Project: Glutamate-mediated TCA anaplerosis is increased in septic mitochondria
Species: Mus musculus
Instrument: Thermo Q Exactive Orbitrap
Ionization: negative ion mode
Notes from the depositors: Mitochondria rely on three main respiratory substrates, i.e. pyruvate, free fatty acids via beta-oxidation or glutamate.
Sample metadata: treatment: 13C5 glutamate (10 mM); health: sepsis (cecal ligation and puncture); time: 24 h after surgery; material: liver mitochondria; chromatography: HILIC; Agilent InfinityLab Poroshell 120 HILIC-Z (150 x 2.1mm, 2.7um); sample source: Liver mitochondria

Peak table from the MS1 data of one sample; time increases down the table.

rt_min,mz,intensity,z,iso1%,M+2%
0.77,116.929,2.4e6,-,-,-
0.77,105.020,1.2e6,-,-,-
0.77,88.004,1.1e6,-,-,-
0.77,96.960,7.0e5,-,-,-
0.77,102.020,4.4e5,-,-,-
0.77,103.004,4.2e5,-,-,-
0.77,113.000,3.3e5,-,-,-
0.78,115.921,9.4e5,-,-,-
0.79,179.015,5.2e6,1,4,1
0.79,221.025,4.3e6,1,6,32
0.79,139.000,1.4e6,-,-,-
0.79,207.010,9.5e5,-,-,-
0.79,166.995,9.3e5,-,-,-
0.79,164.999,8.4e5,-,-,-
0.79,192.994,4.8e5,-,-,-
0.79,258.988,3.8e5,-,-,-
0.79,137.004,3.3e5,-,-,-
0.79,161.046,3.2e5,-,-,-
0.79,182.014,2.8e5,1,22,-
0.79,209.005,2.6e5,-,-,-
0.79,120.989,2.5e5,-,-,-
0.79,152.979,2.4e5,-,-,-
0.80,134.048,8.6e5,-,-,-
0.80,132.868,3.2e5,-,-,-
0.80,112.052,3.0e5,-,-,-
0.83,197.809,5.9e5,-,-,-
0.83,195.811,5.0e5,-,-,-
0.83,199.806,2.9e5,-,-,-
0.86,160.842,3.4e5,-,-,-
0.86,162.840,3.1e5,-,-,-
0.87,256.992,3.9e5,-,-,-
0.88,263.036,2.4e5,-,-,-
0.88,236.993,2.4e5,-,-,-
0.89,187.010,1.9e6,1,5,15
0.89,202.027,1.6e6,1,17,7
0.89,343.038,4.3e5,1,22,23
0.89,159.015,4.0e5,1,11,23
0.89,176.982,3.0e5,1,14,78
0.89,188.011,2.5e5,1,16,-
0.90,145.099,1.9e6,-,-,-
0.91,162.036,8.0e5,-,-,-
0.91,233.000,3.8e5,-,-,-
0.91,163.004,2.4e5,-,-,-
0.92,184.137,1.3e6,-,-,-
0.93,164.031,4.6e5,-,-,-
0.93,204.046,3.1e5,-,-,-
0.93,313.163,2.6e5,-,-,-
0.93,156.044,2.6e5,-,-,-
0.94,244.167,4.6e6,-,-,-
0.94,166.072,1.5e6,-,-,-
0.94,625.187,8.9e5,1,22,5
0.94,127.002,8.4e5,-,-,-
0.94,265.099,7.9e5,1,8,-
0.94,266.173,7.4e5,-,-,-
0.94,323.147,4.0e5,-,-,-
0.94,317.184,3.9e5,-,-,-
0.94,303.168,3.0e5,-,-,-
0.94,182.042,2.2e5,-,-,-
0.95,173.105,4.0e6,-,-,-
0.95,184.137,2.5e6,-,-,-
0.95,131.083,2.2e6,1,5,-
0.95,227.102,2.1e6,1,9,-
0.95,140.121,1.1e6,1,5,-
0.95,298.139,4.5e5,-,-,-
0.95,213.086,3.4e5,-,-,-
0.95,120.067,3.2e5,-,-,-
0.95,285.106,2.4e5,-,-,-
0.95,243.076,2.2e5,-,-,-
0.96,283.029,8.3e5,1,7,14
0.96,255.108,8.2e5,1,10,-
0.96,287.173,7.1e5,1,14,-
0.96,266.140,5.0e5,1,10,-
0.96,214.182,2.5e5,-,-,-
0.96,418.232,2.1e5,-,-,-
0.97,183.131,3.5e5,-,-,-
0.97,314.134,2.4e5,-,-,-
0.98,331.200,3.2e5,1,20,-
0.98,174.108,2.8e5,-,-,-
0.98,535.648,2.7e5,-,-,-
0.98,344.195,2.5e5,-,-,-
0.99,372.226,2.5e5,-,-,-
0.99,391.203,2.2e5,-,-,-
1.00,287.111,6.0e5,-,-,-
1.00,345.215,5.7e5,-,-,-
1.00,326.171,4.0e5,1,17,-
1.00,329.220,2.9e5,-,-,-
1.00,315.117,2.4e5,-,-,-
1.00,416.253,2.3e5,-,-,-
1.00,365.033,2.3e5,-,-,-
1.00,262.105,2.3e5,-,-,-
1.00,340.164,2.2e5,-,-,-
1.01,232.131,2.2e6,1,10,-
1.01,260.137,1.1e6,-,-,-
1.01,156.991,8.2e5,-,-,-
1.01,273.158,8.1e5,-,-,-
1.01,242.152,4.4e5,-,-,-
1.01,230.127,3.8e5,-,-,-
1.01,198.089,3.2e5,-,-,-
1.01,359.231,2.9e5,-,-,-
1.01,358.210,2.6e5,-,-,-
1.01,340.186,2.4e5,-,-,-
1.02,246.147,1.6e6,1,11,-
1.02,244.142,1.2e6,-,-,-
1.02,202.120,1.2e6,-,-,-
1.02,274.153,7.7e5,1,13,-
1.02,259.142,5.0e5,1,13,-
1.02,301.164,4.8e5,1,11,-
1.04,287.137,3.1e5,-,-,-
1.04,315.205,2.7e5,-,-,-
1.05,184.073,6.4e5,1,8,-
1.05,216.100,3.7e5,-,-,-
1.05,269.126,2.2e5,-,-,-
1.06,272.174,1.4e6,1,10,-
1.06,225.100,1.2e6,1,9,-
1.06,347.158,2.7e5,-,-,-
1.06,303.132,2.5e5,-,-,-
1.07,246.110,5.5e5,1,10,25
1.07,333.142,3.1e5,-,-,-
1.08,276.139,1.3e6,1,12,-
1.08,267.147,6.7e5,1,12,-
1.09,258.183,5.3e6,1,12,-
1.09,154.063,3.3e6,1,6,-
1.09,308.162,8.5e5,1,15,-
1.09,253.131,6.9e5,1,12,-
1.09,170.058,5.7e5,1,8,-
1.09,241.095,4.9e5,-,-,-
1.09,255.111,4.4e5,1,12,-
1.09,276.121,3.9e5,1,16,-
1.09,230.115,3.8e5,-,-,-
1.09,290.137,3.0e5,-,-,-
1.09,113.036,2.2e5,-,-,-
1.10,304.146,2.9e5,-,-,-
1.10,299.007,2.5e5,-,-,-
1.14,286.189,2.2e6,1,13,-
1.14,336.169,5.3e5,-,-,-
1.15,202.988,7.5e5,1,5,-
1.17,212.105,2.5e5,-,-,-
1.17,249.979,2.3e5,-,-,-
1.21,221.025,1.6e6,-,-,-
1.21,181.010,1.4e6,-,-,-
1.21,189.067,3.0e5,-,-,-
1.22,179.015,1.8e6,-,-,-
1.22,139.000,2.7e5,-,-,-
1.22,155.083,2.1e5,-,-,-
1.26,279.158,2.2e5,-,-,-
1.28,274.142,2.4e6,1,12,-
1.31,226.120,6.3e5,1,9,-
1.31,292.168,4.3e5,1,16,-
1.31,258.147,3.3e5,1,12,-
1.31,240.970,3.2e5,-,-,-
1.32,320.174,2.4e5,1,17,-
1.33,302.148,1.7e6,1,11,-
1.33,260.126,1.2e6,1,10,-
1.34,131.046,3.1e6,1,7,-
1.34,104.036,2.1e6,-,-,-
1.36,145.062,4.9e6,-,-,-
1.36,258.072,2.5e5,-,-,-
1.37,361.139,2.6e6,1,11,-
1.37,388.150,1.6e6,1,11,-
1.37,113.036,8.9e5,-,-,-
1.37,239.017,7.6e5,1,6,10
1.37,74.025,7.6e5,-,-,-
1.37,331.128,7.6e5,1,9,-
1.37,302.102,7.5e5,1,8,-
1.37,188.068,4.3e5,-,-,-
1.37,573.221,3.7e5,-,-,-
1.37,292.073,2.8e5,-,-,-
1.37,402.166,2.3e6,1,14,-
1.37,471.153,1.3e6,1,14,-
1.37,128.036,1.0e6,-,-,-
1.37,134.046,6.2e5,-,-,-
1.37,184.073,4.4e5,-,-,-
1.37,272.087,3.7e5,-,-,-
1.37,113.072,2.6e5,-,-,-
1.37,418.161,2.4e5,-,-,-
1.37,432.177,2.2e5,-,-,-
1.37,459.188,2.1e5,-,-,-
1.37,236.078,2.1e5,-,-,-
1.38,104.036,5.0e6,1,3,-
1.38,202.084,4.3e6,1,8,-
1.38,118.051,3.5e6,1,8,-
1.38,161.057,2.4e6,1,5,-
1.38,88.041,2.2e6,1,3,-
1.38,127.052,1.7e6,1,5,-
1.38,381.111,1.0e6,-,-,-
1.38,345.144,7.9e5,1,12,-
1.38,288.132,6.8e5,1,12,-
1.38,270.122,2.7e5,-,-,-
1.39,191.068,4.3e6,1,6,-
1.39,259.105,2.8e6,1,10,-
1.39,218.079,1.5e6,1,7,-
1.39,375.155,9.6e5,1,13,-
1.39,332.170,7.5e5,-,-,-
1.39,291.143,4.3e5,-,-,-
1.39,79.958,3.7e5,-,-,-
1.39,284.100,3.2e5,-,-,-
1.39,198.089,2.1e5,-,-,-
1.40,186.100,1.2e6,1,7,-
1.40,305.159,9.8e5,1,11,-
1.40,325.126,6.5e5,1,16,-
